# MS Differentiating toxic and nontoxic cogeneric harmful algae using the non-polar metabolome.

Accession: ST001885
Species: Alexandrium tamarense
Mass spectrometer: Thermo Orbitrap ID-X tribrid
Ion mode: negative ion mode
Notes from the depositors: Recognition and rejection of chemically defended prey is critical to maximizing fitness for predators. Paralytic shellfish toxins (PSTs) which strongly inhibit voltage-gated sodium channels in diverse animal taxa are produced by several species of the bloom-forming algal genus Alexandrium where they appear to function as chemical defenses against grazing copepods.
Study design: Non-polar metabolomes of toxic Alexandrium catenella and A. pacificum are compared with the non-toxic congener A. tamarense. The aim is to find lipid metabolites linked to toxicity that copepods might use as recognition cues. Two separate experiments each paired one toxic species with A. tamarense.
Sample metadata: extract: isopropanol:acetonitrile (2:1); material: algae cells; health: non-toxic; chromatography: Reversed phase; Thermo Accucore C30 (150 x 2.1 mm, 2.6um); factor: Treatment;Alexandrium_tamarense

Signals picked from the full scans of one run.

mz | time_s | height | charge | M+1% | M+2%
830.615 | 254 | 1.3e5 | 1 | 59 | -
908.611 | 254 | 1.2e5 | 1 | 50 | -
714.545 | 254 | 1.1e5 | - | - | -
353.004 | 254 | 1.1e5 | - | - | -
610.460 | 254 | 1.0e5 | - | - | -
849.585 | 254 | 8.3e4 | - | - | -
383.014 | 254 | 7.8e4 | - | - | -
701.480 | 255 | 2.1e5 | 1 | 34 | -
690.531 | 255 | 1.6e5 | 1 | 54 | -
963.586 | 255 | 1.1e5 | 1 | 76 | -
574.484 | 255 | 1.1e5 | - | - | -
611.033 | 255 | 7.7e4 | - | - | -
846.609 | 255 | 7.6e4 | - | - | -
821.467 | 255 | 3.7e5 | 1 | 58 | -
495.454 | 255 | 1.8e5 | 1 | 30 | -
248.961 | 255 | 1.5e5 | - | - | -
945.577 | 255 | 7.7e4 | - | - | -
383.353 | 256 | 1.8e5 | 1 | 29 | -
675.465 | 256 | 1.4e5 | 1 | 40 | -
969.524 | 256 | 1.4e5 | 1 | 85 | -
1370.984 | 256 | 1.1e5 | - | - | -
212.911 | 256 | 1.0e5 | - | - | -
634.505 | 256 | 4.1e5 | 1 | 42 | -
759.526 | 256 | 2.7e5 | 1 | 49 | -
933.517 | 256 | 2.2e5 | 1 | 55 | -
697.460 | 256 | 1.9e5 | 1 | 56 | 33
1043.561 | 256 | 1.4e5 | 1 | 91 | -
810.537 | 256 | 1.1e5 | 1 | 46 | -
1029.597 | 256 | 1.0e5 | 1 | 57 | -
351.008 | 256 | 9.1e4 | - | - | -
915.513 | 256 | 8.6e4 | - | - | -
789.511 | 257 | 2.2e5 | 1 | 47 | -
1550.087 | 257 | 1.8e5 | 1 | 100 | 49
814.532 | 257 | 1.5e5 | - | - | -
1057.576 | 257 | 1.2e5 | 1 | 56 | -
1028.569 | 257 | 9.8e4 | - | - | -
1369.981 | 257 | 7.5e4 | - | - | -
589.450 | 258 | 2.6e5 | 1 | 37 | -
649.552 | 258 | 2.6e5 | 1 | 47 | -
630.477 | 258 | 2.4e5 | 1 | 45 | -
819.484 | 258 | 2.3e5 | 1 | 49 | -
345.104 | 258 | 2.1e5 | - | - | -
967.508 | 258 | 1.3e5 | - | - | -
656.493 | 258 | 1.3e5 | - | - | -
702.493 | 258 | 1.2e5 | - | - | -
843.560 | 258 | 8.5e4 | 1 | 85 | -
561.036 | 258 | 7.8e4 | - | - | -
922.551 | 258 | 2.4e5 | 1 | 56 | -
1287.733 | 258 | 2.4e5 | 1 | 77 | 27
1041.545 | 258 | 2.2e5 | 1 | 93 | -
806.541 | 258 | 1.2e5 | 1 | 41 | -
1065.635 | 258 | 1.2e5 | 1 | 70 | -
968.541 | 258 | 1.0e5 | 1 | 74 | -
1121.333 | 258 | 8.6e4 | - | - | -
1423.054 | 259 | 2.1e5 | 1 | 93 | 60
844.535 | 259 | 1.2e5 | 1 | 62 | -
1480.075 | 259 | 9.6e4 | 1 | 103 | -
866.600 | 259 | 8.8e4 | - | - | -
875.529 | 260 | 1.3e5 | 1 | 64 | -
1364.007 | 260 | 8.5e4 | - | - | -
806.484 | 260 | 2.4e5 | 1 | 37 | -
197.808 | 260 | 1.9e5 | - | - | -
1342.025 | 260 | 1.6e5 | 1 | 88 | -
200.859 | 260 | 1.3e5 | - | - | -
195.811 | 260 | 1.1e5 | - | - | -
636.476 | 260 | 9.5e4 | - | - | -
199.805 | 260 | 8.7e4 | - | - | -
368.999 | 260 | 8.2e4 | - | - | -
866.564 | 260 | 7.9e4 | - | - | -
440.998 | 260 | 7.7e4 | - | - | -
1386.025 | 260 | 7.7e4 | - | - | -
828.540 | 261 | 1.2e5 | 1 | 78 | -
242.987 | 261 | 9.1e4 | - | - | -
619.020 | 261 | 7.5e4 | - | - | -
283.001 | 261 | 7.5e4 | - | - | -
872.626 | 261 | 2.6e5 | 1 | 71 | 17
785.542 | 261 | 2.5e5 | 1 | 44 | -
830.555 | 261 | 2.2e5 | 1 | 42 | -
664.516 | 261 | 1.1e5 | - | - | -
170.833 | 261 | 9.5e4 | - | - | -
782.495 | 261 | 8.9e4 | - | - | -
1383.016 | 262 | 2.4e5 | 1 | 91 | 43
521.470 | 262 | 1.8e5 | 1 | 40 | -
823.558 | 262 | 1.1e5 | 1 | 58 | -
341.145 | 262 | 9.0e4 | - | - | -
874.471 | 262 | 8.8e4 | - | - | -
675.568 | 263 | 4.1e5 | 1 | 52 | -
293.176 | 263 | 2.9e5 | 1 | 25 | -
869.500 | 263 | 2.4e5 | 1 | 56 | -
774.495 | 263 | 1.8e5 | 1 | 52 | -
483.454 | 263 | 1.5e5 | - | - | -
986.558 | 263 | 9.1e4 | 1 | 74 | -
868.504 | 263 | 8.2e4 | - | - | -
1470.013 | 263 | 4.3e5 | 1 | 100 | 56
933.539 | 263 | 3.1e5 | 1 | 58 | -
835.538 | 263 | 2.2e5 | 1 | 49 | -
749.473 | 263 | 1.9e5 | 1 | 54 | -
743.532 | 263 | 1.7e5 | 1 | 43 | -
999.534 | 263 | 1.6e5 | 1 | 78 | -
1498.006 | 263 | 1.6e5 | 1 | 132 | 68
852.584 | 263 | 1.5e5 | 1 | 49 | -
1409.033 | 263 | 1.1e5 | 1 | 92 | -
660.521 | 263 | 1.1e5 | - | - | -
1025.550 | 263 | 9.7e4 | 1 | 72 | -
633.036 | 263 | 8.3e4 | - | - | -
764.512 | 264 | 3.8e5 | 1 | 45 | 20
955.559 | 264 | 1.3e5 | 1 | 54 | -
832.499 | 264 | 1.3e5 | 1 | 47 | -
1260.016 | 264 | 1.3e5 | 1 | 116 | -
981.487 | 264 | 1.3e5 | 1 | 88 | -
1347.958 | 264 | 2.3e5 | 1 | 86 | 41
719.452 | 264 | 2.2e5 | 1 | 54 | -
367.264 | 264 | 1.4e5 | - | - | -
1373.957 | 264 | 1.1e5 | 1 | 64 | -
1197.911 | 264 | 9.1e4 | 1 | 96 | -
740.547 | 264 | 8.5e4 | - | - | -
1354.999 | 265 | 1.1e5 | 1 | 93 | -
1185.994 | 265 | 2.6e5 | 1 | 81 | 35
589.495 | 265 | 2.4e5 | - | - | -
721.502 | 265 | 1.5e5 | 1 | 39 | -
772.522 | 265 | 1.5e5 | - | - | -
770.480 | 265 | 1.4e5 | 1 | 46 | -
1044.564 | 265 | 1.4e5 | 1 | 37 | -
642.490 | 265 | 1.3e5 | - | - | -
614.496 | 265 | 1.2e5 | - | - | -
248.961 | 265 | 1.2e5 | - | - | -
659.505 | 265 | 1.0e5 | - | - | -
784.496 | 265 | 7.6e4 | - | - | -
975.532 | 265 | 7.5e4 | - | - | -
755.532 | 266 | 2.9e5 | 1 | 42 | -
997.519 | 266 | 1.2e5 | - | - | -
882.683 | 266 | 1.0e5 | - | - | -
1437.066 | 266 | 1.1e5 | 1 | 113 | 62
1011.571 | 266 | 8.5e4 | 1 | 91 | -
640.515 | 266 | 7.9e4 | - | - | -
607.457 | 266 | 7.7e4 | - | - | -
915.546 | 267 | 3.9e5 | 1 | 48 | -
746.488 | 267 | 2.5e5 | 1 | 44 | -
1043.561 | 267 | 1.8e5 | - | - | -
800.553 | 267 | 1.4e5 | 1 | 72 | -
901.549 | 267 | 1.2e5 | 1 | 83 | -
961.535 | 267 | 9.7e4 | - | - | -
268.986 | 267 | 8.6e4 | - | - | -
495.009 | 267 | 7.9e4 | - | - | -
413.005 | 267 | 7.7e4 | - | - | -
689.511 | 268 | 2.0e5 | 1 | 54 | -
636.277 | 268 | 1.2e5 | - | - | -
724.402 | 268 | 1.0e5 | - | - | -
1366.979 | 268 | 7.6e4 | - | - | -
1576.093 | 268 | 2.6e5 | 1 | 120 | 58
688.425 | 268 | 2.1e5 | 1 | 59 | -
1039.596 | 268 | 1.8e5 | 1 | 49 | -
706.435 | 268 | 1.6e5 | 1 | 54 | -
977.496 | 268 | 9.7e4 | - | - | -
226.995 | 268 | 9.2e4 | - | - | -
909.509 | 269 | 3.2e5 | 1 | 34 | -
871.465 | 269 | 2.3e5 | 1 | 54 | -
821.533 | 269 | 2.0e5 | 1 | 39 | -
231.932 | 269 | 1.5e5 | - | - | -
1125.680 | 269 | 1.4e5 | - | - | -
1714.054 | 269 | 9.2e4 | - | - | -
1522.060 | 269 | 9.0e4 | 1 | 84 | -
1337.026 | 269 | 2.6e5 | 1 | 99 | 54
1074.781 | 269 | 2.2e5 | 1 | 79 | -
689.547 | 269 | 1.6e5 | - | - | -
1570.058 | 269 | 1.3e5 | 1 | 123 | 85
801.526 | 269 | 1.1e5 | - | - | -
1372.032 | 269 | 1.0e5 | - | - | -
686.467 | 269 | 8.7e4 | - | - | -
485.274 | 270 | 3.5e5 | 1 | 22 | -
1213.985 | 270 | 2.2e5 | 1 | 82 | 42
728.514 | 270 | 1.9e5 | 1 | 30 | -
688.448 | 270 | 1.3e5 | - | - | -
864.548 | 270 | 1.3e5 | - | - | -
957.524 | 270 | 1.3e5 | 1 | 60 | -
439.252 | 270 | 1.1e5 | - | - | -
1231.717 | 270 | 1.1e5 | 1 | 69 | -
765.483 | 270 | 1.0e5 | - | - | -
857.575 | 270 | 8.7e4 | - | - | -
690.445 | 270 | 8.7e4 | - | - | -
698.477 | 270 | 7.9e4 | - | - | -
923.554 | 270 | 2.6e5 | 1 | 59 | -
1080.634 | 270 | 2.1e5 | 1 | 82 | -
173.435 | 270 | 1.5e5 | - | - | -
704.566 | 270 | 1.3e5 | - | - | -
843.560 | 270 | 1.3e5 | - | - | -
529.281 | 270 | 1.1e5 | - | - | -
947.554 | 270 | 9.7e4 | 1 | 54 | -
799.530 | 270 | 9.6e4 | - | - | -
156.981 | 270 | 9.0e4 | - | - | -
1067.633 | 271 | 4.6e5 | 1 | 60 | -
1002.553 | 271 | 1.7e5 | - | - | -
1001.550 | 271 | 1.6e5 | - | - | -
703.563 | 271 | 1.4e5 | - | - | -
674.464 | 271 | 1.2e5 | - | - | -
1462.134 | 271 | 1.2e5 | 1 | 61 | -
967.634 | 271 | 1.0e5 | 1 | 73 | -
549.359 | 271 | 8.0e4 | - | - | -
771.451 | 271 | 3.0e5 | 1 | 53 | -
933.539 | 271 | 2.5e5 | 1 | 59 | -
523.360 | 271 | 2.4e5 | - | - | -
505.352 | 271 | 2.1e5 | - | - | -
1601.163 | 271 | 1.8e5 | 1 | 82 | 61
579.510 | 271 | 1.6e5 | 1 | 46 | -
991.581 | 271 | 1.6e5 | 1 | 65 | -
522.363 | 271 | 1.3e5 | - | - | -
479.352 | 271 | 1.2e5 | - | - | -
831.543 | 271 | 1.2e5 | 1 | 62 | -
589.496 | 271 | 1.1e5 | - | - | -
1386.010 | 271 | 9.3e4 | 1 | 91 | -
351.008 | 271 | 8.9e4 | - | - | -
555.007 | 271 | 8.2e4 | - | - | -
737.498 | 271 | 7.8e4 | - | - | -
631.458 | 272 | 1.0e5 | - | - | -
997.519 | 272 | 9.7e4 | 1 | 76 | -
293.176 | 273 | 3.3e5 | 1 | 26 | -
1700.254 | 273 | 1.6e5 | 1 | 70 | -
862.597 | 273 | 1.6e5 | 1 | 55 | -
455.014 | 273 | 1.6e5 | - | - | -
1485.102 | 273 | 9.4e4 | - | - | -
675.465 | 273 | 3.0e5 | 1 | 51 | -
840.582 | 273 | 2.7e5 | 1 | 54 | -
1008.601 | 274 | 1.3e5 | 1 | 51 | -
815.514 | 274 | 1.2e5 | - | - | -
1120.665 | 274 | 1.0e5 | 1 | 75 | -
1269.950 | 274 | 9.3e4 | 1 | 77 | -
1046.616 | 274 | 8.0e4 | - | - | -
1600.223 | 274 | 7.7e4 | 1 | 113 | -
401.005 | 274 | 7.7e4 | - | - | -
1297.943 | 274 | 1.7e5 | 1 | 92 | 47
1005.524 | 274 | 1.4e5 | 1 | 100 | -
953.651 | 274 | 8.9e4 | 1 | 62 | -
566.478 | 275 | 2.1e5 | 1 | 33 | -
1123.731 | 275 | 1.1e5 | 1 | 65 | -
547.022 | 275 | 8.4e4 | - | - | -
788.545 | 275 | 1.5e5 | 1 | 55 | 106
769.468 | 275 | 1.5e5 | 1 | 43 | -
800.590 | 276 | 1.9e5 | 1 | 53 | -
965.492 | 276 | 1.0e5 | 1 | 72 | -
1502.086 | 276 | 1.0e5 | 1 | 96 | -
887.520 | 276 | 3.4e5 | 1 | 62 | 17
690.493 | 276 | 2.1e5 | 1 | 37 | -
1003.619 | 276 | 1.0e5 | - | - | -
949.534 | 277 | 1.5e5 | - | - | -
576.499 | 277 | 1.2e5 | - | - | -
1839.189 | 277 | 1.1e5 | 1 | 79 | 76
826.564 | 277 | 1.0e5 | 1 | 79 | -
612.476 | 278 | 2.9e5 | 1 | 33 | 29
736.483 | 278 | 2.5e5 | 1 | 37 | -
824.626 | 278 | 1.5e5 | 1 | 58 | -
830.564 | 278 | 1.4e5 | 1 | 52 | -
403.001 | 278 | 8.0e4 | - | - | -
1132.627 | 278 | 4.6e5 | 1 | 62 | 31
605.526 | 278 | 2.5e5 | 1 | 42 | -
798.610 | 278 | 2.4e5 | 1 | 51 | -
842.555 | 278 | 2.0e5 | 1 | 54 | -
408.991 | 278 | 8.6e4 | - | - | -
463.023 | 278 | 7.6e4 | - | - | -
707.558 | 278 | 7.5e4 | - | - | -
844.571 | 279 | 2.7e5 | 1 | 60 | -
727.496 | 279 | 2.0e5 | 1 | 55 | -
969.524 | 279 | 1.2e5 | 1 | 84 | -
967.508 | 279 | 1.0e5 | 1 | 51 | -
1200.614 | 279 | 1.0e5 | 1 | 84 | 33
901.567 | 279 | 7.9e4 | - | - | -
950.537 | 279 | 7.8e4 | - | - | -
703.496 | 280 | 1.3e5 | 1 | 45 | -
803.528 | 280 | 1.0e5 | 1 | 66 | -
399.008 | 280 | 8.2e4 | - | - | -
666.531 | 281 | 2.9e5 | 1 | 39 | -
1094.650 | 281 | 2.0e5 | 1 | 82 | 46
689.584 | 281 | 1.9e5 | - | - | -
1714.169 | 281 | 8.5e4 | 1 | 112 | -
788.495 | 281 | 1.3e5 | 1 | 58 | -
702.508 | 281 | 1.1e5 | 1 | 50 | -
728.523 | 281 | 8.5e4 | - | - | -
1321.035 | 281 | 8.3e4 | - | - | -
785.499 | 281 | 8.1e4 | - | - | -
1377.064 | 281 | 7.7e4 | 1 | 68 | -
1075.625 | 282 | 1.8e5 | 1 | 49 | -
748.446 | 282 | 1.2e5 | - | - | -
640.625 | 282 | 8.7e4 | - | - | -
706.479 | 282 | 8.6e4 | - | - | -
1242.016 | 283 | 4.3e5 | 1 | 77 | 35
760.504 | 283 | 4.1e5 | 1 | 46 | -
703.527 | 283 | 2.2e5 | 1 | 52 | -
673.520 | 283 | 2.1e5 | - | - | -
1656.164 | 283 | 2.0e5 | 1 | 94 | 70
798.512 | 283 | 1.4e5 | 1 | 50 | -
738.417 | 283 | 1.2e5 | 1 | 48 | -
690.587 | 283 | 1.1e5 | - | - | -
720.451 | 283 | 1.0e5 | - | - | -
515.052 | 283 | 9.3e4 | - | - | -
856.571 | 283 | 9.2e4 | - | - | -
317.003 | 283 | 7.6e4 | - | - | -
951.513 | 283 | 2.8e5 | 1 | 82 | -
1213.028 | 283 | 1.2e5 | - | - | -
780.521 | 283 | 1.2e5 | - | - | -
731.521 | 283 | 9.7e4 | - | - | -
1320.032 | 283 | 7.9e4 | - | - | -
784.496 | 284 | 2.2e5 | - | - | -
745.537 | 284 | 1.6e5 | - | - | -
733.574 | 284 | 1.6e5 | 1 | 45 | -
656.506 | 284 | 1.5e5 | 1 | 36 | 62
896.699 | 284 | 1.3e5 | 1 | 54 | -
630.507 | 284 | 1.1e5 | 1 | 62 | -
1817.549 | 284 | 1.1e5 | 1 | 107 | 102
692.547 | 284 | 9.7e4 | - | - | -
649.447 | 284 | 8.3e4 | - | - | -
862.525 | 284 | 7.6e4 | - | - | -
401.005 | 284 | 7.6e4 | - | - | -
600.453 | 284 | 3.6e5 | 1 | 24 | -
1074.621 | 284 | 2.3e5 | - | - | -
748.515 | 284 | 1.6e5 | - | - | -
1097.879 | 284 | 1.6e5 | 1 | 71 | -
173.436 | 284 | 1.4e5 | - | - | -
628.512 | 284 | 1.1e5 | - | - | -
742.505 | 284 | 9.3e4 | - | - | -
1100.992 | 284 | 8.6e4 | 1 | 56 | -
669.436 | 285 | 2.1e5 | 1 | 43 | -
1008.614 | 285 | 4.5e5 | 1 | 62 | 25
997.555 | 285 | 1.8e5 | 1 | 77 | -
449.023 | 285 | 9.1e4 | - | - | -
829.522 | 285 | 8.7e4 | - | - | -
1025.550 | 286 | 1.4e5 | 1 | 57 | -
173.435 | 286 | 1.3e5 | - | - | -
1022.629 | 286 | 1.2e5 | 1 | 78 | -
1391.074 | 286 | 1.1e5 | 1 | 117 | -
651.026 | 286 | 8.9e4 | - | - | -
170.987 | 286 | 7.7e4 | - | - | -
593.042 | 286 | 7.5e4 | - | - | -
867.545 | 286 | 4.2e5 | 1 | 47 | -
1161.977 | 286 | 2.3e5 | 1 | 99 | 35
609.451 | 286 | 9.7e4 | - | - | -
1402.411 | 286 | 8.9e4 | 1 | 95 | -
213.015 | 286 | 8.8e4 | - | - | -
935.533 | 286 | 8.1e4 | - | - | -
1007.612 | 287 | 3.3e5 | - | - | -
939.911 | 287 | 2.4e5 | 1 | 66 | -
686.476 | 287 | 1.6e5 | 1 | 36 | -
709.505 | 287 | 1.5e5 | - | - | -
1240.020 | 287 | 1.5e5 | 1 | 84 | -
769.547 | 287 | 1.4e5 | 1 | 67 | -
745.646 | 287 | 1.1e5 | 1 | 51 | -
551.033 | 287 | 9.4e4 | - | - | -
565.011 | 287 | 8.7e4 | - | - | -
924.657 | 288 | 3.9e5 | 1 | 65 | 24
514.460 | 288 | 3.1e5 | 1 | 39 | -
789.529 | 288 | 2.1e5 | 1 | 63 | 37
699.476 | 288 | 1.6e5 | - | - | -
569.022 | 288 | 9.5e4 | - | - | -
351.008 | 288 | 8.9e4 | - | - | -
855.537 | 288 | 4.6e5 | 1 | 46 | 17
835.538 | 288 | 4.2e5 | 1 | 60 | 15
752.516 | 288 | 2.1e5 | - | - | -
676.484 | 288 | 2.1e5 | - | - | -
923.525 | 288 | 1.6e5 | 1 | 67 | -
627.465 | 288 | 1.5e5 | 1 | 31 | -
823.483 | 288 | 1.2e5 | - | - | -
856.579 | 288 | 1.1e5 | 1 | 61 | -
870.587 | 288 | 9.9e4 | - | - | -
754.464 | 288 | 7.8e4 | - | - | -
975.955 | 289 | 3.9e5 | 1 | 69 | 20
631.542 | 289 | 1.9e5 | 1 | 47 | -
684.524 | 289 | 1.8e5 | 1 | 61 | -
967.508 | 289 | 1.5e5 | - | - | -
1027.566 | 289 | 1.4e5 | 1 | 49 | -
529.427 | 289 | 1.2e5 | - | - | -
268.986 | 289 | 8.2e4 | - | - | -
821.499 | 289 | 7.8e4 | - | - | -
1124.660 | 289 | 3.6e5 | 1 | 77 | 31
299.099 | 289 | 3.5e5 | - | - | -
745.468 | 289 | 1.5e5 | 1 | 37 | -
820.317 | 289 | 1.1e5 | - | - | -
797.521 | 289 | 7.8e4 | - | - | -
1131.603 | 289 | 7.8e4 | 1 | 90 | -
262.995 | 289 | 7.8e4 | - | - | -
431.032 | 289 | 7.5e4 | - | - | -
345.104 | 290 | 1.9e5 | - | - | -
703.496 | 290 | 1.3e5 | - | - | -
626.492 | 290 | 1.1e5 | - | - | -
305.023 | 290 | 9.3e4 | - | - | -
236.996 | 290 | 8.9e4 | - | - | -
591.471 | 290 | 1.6e5 | - | - | -
513.457 | 290 | 1.6e5 | - | - | -
218.989 | 290 | 1.1e5 | - | - | -
369.035 | 290 | 9.3e4 | - | - | -
704.508 | 291 | 1.9e5 | 1 | 44 | -
750.498 | 291 | 1.4e5 | 1 | 51 | -
566.478 | 291 | 1.3e5 | 1 | 34 | -
637.461 | 291 | 4.0e5 | 1 | 39 | -
248.961 | 291 | 2.3e5 | - | - | -
859.639 | 291 | 8.9e4 | 1 | 56 | -
950.673 | 292 | 1.4e5 | 1 | 58 | -
1035.643 | 292 | 1.4e5 | 1 | 73 | -
821.546 | 292 | 1.4e5 | 1 | 35 | -
747.589 | 292 | 1.1e5 | 1 | 48 | -
230.987 | 292 | 8.9e4 | - | - | -
350.988 | 292 | 7.8e4 | - | - | -
351.008 | 292 | 7.6e4 | - | - | -
